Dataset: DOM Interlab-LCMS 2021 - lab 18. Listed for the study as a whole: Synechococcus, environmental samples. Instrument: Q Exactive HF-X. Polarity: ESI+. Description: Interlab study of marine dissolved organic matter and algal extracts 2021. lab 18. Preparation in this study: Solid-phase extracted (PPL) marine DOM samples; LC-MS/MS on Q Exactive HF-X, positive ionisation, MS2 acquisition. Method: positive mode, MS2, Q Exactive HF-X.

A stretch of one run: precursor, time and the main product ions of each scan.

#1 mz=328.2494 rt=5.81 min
mass <- c(223.1109, 239.1058, 241.1226, 255.1374, 267.1006, 267.1371, 269.1166, 283.1329, 293.1372, 328.2469)
rel_int <- c(7.9, 8.3, 8.1, 7.6, 9.1, 9.7, 10.7, 9.5, 7.1, 100.0)

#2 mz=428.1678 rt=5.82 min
mass <- c(147.0804, 187.1119, 229.1225, 231.1018, 253.1223, 325.1446, 333.1335, 377.1583, 395.1327, 395.1689)
rel_int <- c(80.6, 77.5, 77.5, 77.2, 77.9, 87.7, 87.7, 85.6, 100.0, 92.8)

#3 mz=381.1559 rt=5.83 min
mass <- c(257.1171, 275.1279, 301.1436, 303.1220, 317.1376, 345.1330, 347.1479, 363.1429, 365.1593, 381.1509)
rel_int <- c(37.7, 38.3, 40.9, 45.6, 37.0, 40.3, 59.8, 76.0, 61.3, 100.0)

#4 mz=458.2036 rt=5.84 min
mass <- c(213.0910, 227.1064, 247.0962, 259.0963, 271.0969, 283.1327, 377.1584, 391.1392, 405.1548, 423.1641)
rel_int <- c(49.9, 54.7, 47.8, 54.4, 47.0, 49.7, 47.8, 62.2, 51.5, 100.0)

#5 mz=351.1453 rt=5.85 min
mass <- c(189.0910, 203.1069, 215.1068, 229.1225, 231.1019, 245.1171, 273.1115, 333.1322, 335.1484, 349.1615)
rel_int <- c(74.2, 77.1, 77.3, 72.0, 90.6, 81.7, 88.7, 100.0, 91.1, 71.3)

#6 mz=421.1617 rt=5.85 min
mass <- c(173.0964, 257.1170, 269.1172, 285.1112, 299.1277, 345.1324, 387.1431, 389.1591, 405.1546, 407.1697)
rel_int <- c(49.7, 45.0, 55.4, 45.8, 52.6, 52.0, 49.3, 66.0, 100.0, 57.3)

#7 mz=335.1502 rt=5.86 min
mass <- c(187.1119, 201.0913, 215.1068, 229.1226, 231.1017, 257.1167, 275.1277, 289.1429, 317.1375, 335.1453)
rel_int <- c(24.8, 25.5, 34.4, 29.9, 28.6, 27.6, 26.8, 28.5, 35.1, 100.0)

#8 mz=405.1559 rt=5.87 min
mass <- c(239.1065, 253.1222, 283.1327, 285.1125, 299.1273, 387.1444, 389.1586, 403.1435, 403.1761, 405.1530)
rel_int <- c(16.1, 16.8, 15.9, 16.8, 16.7, 19.7, 16.9, 19.2, 22.5, 100.0)

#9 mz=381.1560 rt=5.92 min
mass <- c(201.0913, 275.1277, 301.1432, 303.1219, 317.1374, 319.1527, 347.1487, 363.1427, 365.1589, 381.1503)
rel_int <- c(40.6, 40.1, 41.2, 46.3, 41.4, 40.0, 50.8, 68.9, 57.7, 100.0)

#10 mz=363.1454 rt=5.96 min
mass <- c(215.1069, 228.0655, 243.1017, 257.1173, 317.1377, 345.1327, 345.1695, 361.1609, 361.2565, 363.1419)
rel_int <- c(22.6, 44.3, 23.5, 27.2, 26.8, 32.9, 25.9, 29.3, 22.5, 100.0)

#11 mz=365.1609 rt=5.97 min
mass <- c(245.1175, 285.1485, 287.1276, 301.1432, 305.1364, 319.1521, 347.1484, 349.1654, 363.1405, 365.1561)
rel_int <- c(33.0, 30.3, 39.2, 32.3, 30.9, 31.8, 53.3, 30.9, 37.9, 100.0)

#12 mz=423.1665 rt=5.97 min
mass <- c(283.1327, 343.1547, 387.1440, 389.1595, 405.1542, 405.1913, 407.1694, 421.1476, 421.1855, 423.1631)
rel_int <- c(23.5, 23.3, 25.0, 29.1, 43.4, 22.1, 29.5, 38.6, 26.4, 100.0)
